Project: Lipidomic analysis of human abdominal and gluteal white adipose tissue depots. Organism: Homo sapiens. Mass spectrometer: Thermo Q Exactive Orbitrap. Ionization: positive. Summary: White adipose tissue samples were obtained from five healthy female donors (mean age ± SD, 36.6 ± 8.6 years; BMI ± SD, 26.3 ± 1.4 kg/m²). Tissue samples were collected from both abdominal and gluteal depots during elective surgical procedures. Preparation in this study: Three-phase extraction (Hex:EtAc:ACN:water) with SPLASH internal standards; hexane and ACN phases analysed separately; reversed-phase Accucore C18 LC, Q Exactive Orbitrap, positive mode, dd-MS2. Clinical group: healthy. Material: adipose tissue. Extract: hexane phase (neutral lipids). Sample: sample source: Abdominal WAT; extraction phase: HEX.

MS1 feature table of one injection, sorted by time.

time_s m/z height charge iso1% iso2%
975 573.4902 1.1e5 - - -
975 954.7768 1.1e5 - - -
977 843.6478 1.3e6 - - -
977 636.6295 5.0e5 - - -
977 857.6634 3.5e5 1 57 -
977 668.6195 2.7e5 - - -
977 754.6545 2.1e5 - - -
977 491.4104 2.0e5 - - -
977 909.7921 1.6e5 - - -
977 259.1330 1.5e5 - - -
977 313.3663 1.3e5 - - -
980 906.7757 1.7e6 1 61 -
980 911.7360 6.2e5 1 42 -
980 736.6998 2.7e5 - - -
980 624.8485 1.9e5 - - -
980 600.4684 1.5e5 - - -
980 268.2123 1.2e5 - - -
980 281.1748 1.2e5 - - -
980 490.8704 1.2e5 - - -
983 909.6940 1.1e6 1 60 -
983 806.6867 4.8e5 1 55 -
983 880.7592 4.5e5 - - -
983 940.7963 4.3e5 - - -
983 411.3472 2.7e5 - - -
983 314.1473 2.1e5 - - -
983 280.1629 1.7e5 - - -
983 516.3922 1.5e5 - - -
983 358.1511 1.2e5 - - -
983 388.3426 1.2e5 - - -
986 798.6612 5.0e5 1 53 -
986 437.3630 4.7e5 - - -
986 800.6770 4.4e5 1 56 -
986 881.7614 4.3e5 - - -
986 780.6706 3.9e5 1 49 -
986 793.7075 1.9e5 - - -
986 782.6855 1.8e5 - - -
986 900.8030 1.8e5 - - -
986 800.5630 1.7e5 - - -
988 352.8981 3.7e5 - - -
988 775.6652 2.2e5 - - -
988 642.6046 2.0e5 - - -
988 420.3192 1.2e5 - - -
991 945.7515 3.0e5 - - -
991 956.7924 2.3e5 - - -
991 692.8353 1.3e5 - - -
991 344.2281 1.3e5 - - -
991 273.1851 1.3e5 - - -
994 844.6514 7.7e5 - - -
994 859.6223 4.2e5 1 47 -
994 762.6038 2.5e5 - - -
994 882.7647 2.3e5 - - -
994 523.4727 1.9e5 - - -
994 328.0819 1.8e5 - - -
994 251.0005 1.7e5 - - -
994 928.7976 1.7e5 - - -
994 326.2331 1.4e5 - - -
994 439.3149 1.4e5 - - -
996 843.7293 1.8e6 1 33 9
996 656.6322 7.4e5 - - -
996 855.7448 3.0e5 - - -
999 832.7023 5.1e5 1 58 -
1002 833.6065 8.1e5 1 56 -
1002 885.6375 6.0e5 1 63 56
1002 902.7804 4.9e5 1 60 -
1002 811.6436 1.6e5 - - -
1002 256.9623 1.4e5 - - -
1002 257.1901 1.2e5 - - -
1004 916.7403 1.7e6 1 59 -
1004 921.6952 6.7e5 1 74 -
1004 881.7204 5.9e5 - - -
1004 498.9023 4.9e5 - - -
1004 745.5752 4.4e5 1 50 -
1004 907.7358 3.5e5 - - -
1004 488.8736 3.4e5 - - -
1004 855.7046 2.7e5 - - -
1004 540.4700 2.6e5 - - -
1004 911.6529 2.0e5 - - -
1004 370.1287 1.4e5 - - -
1007 327.0785 8.2e5 - - -
1007 876.7650 6.1e5 1 62 -
1007 294.9394 3.2e5 - - -
1007 379.9172 2.9e5 - - -
1007 966.7545 2.8e5 - - -
1007 270.9781 1.7e5 - - -
1010 703.5858 1.6e6 1 43 13
1010 797.6069 3.6e5 1 57 -
1010 719.5597 2.7e5 - - -
1010 342.3734 1.1e5 - - -
1013 536.4386 9.4e5 1 38 -
1013 329.0056 6.9e5 - - -
1013 771.5912 5.9e5 1 45 -
1013 369.1256 4.9e5 - - -
1013 566.8899 3.5e5 - - -
1013 556.8611 2.7e5 - - -
1013 831.6477 2.3e5 - - -
1013 422.8825 1.6e5 - - -
1013 857.7131 1.5e5 - - -
1013 267.1724 1.4e5 - - -
1015 650.6457 8.6e5 1 46 -
1015 362.9268 7.8e5 - - -
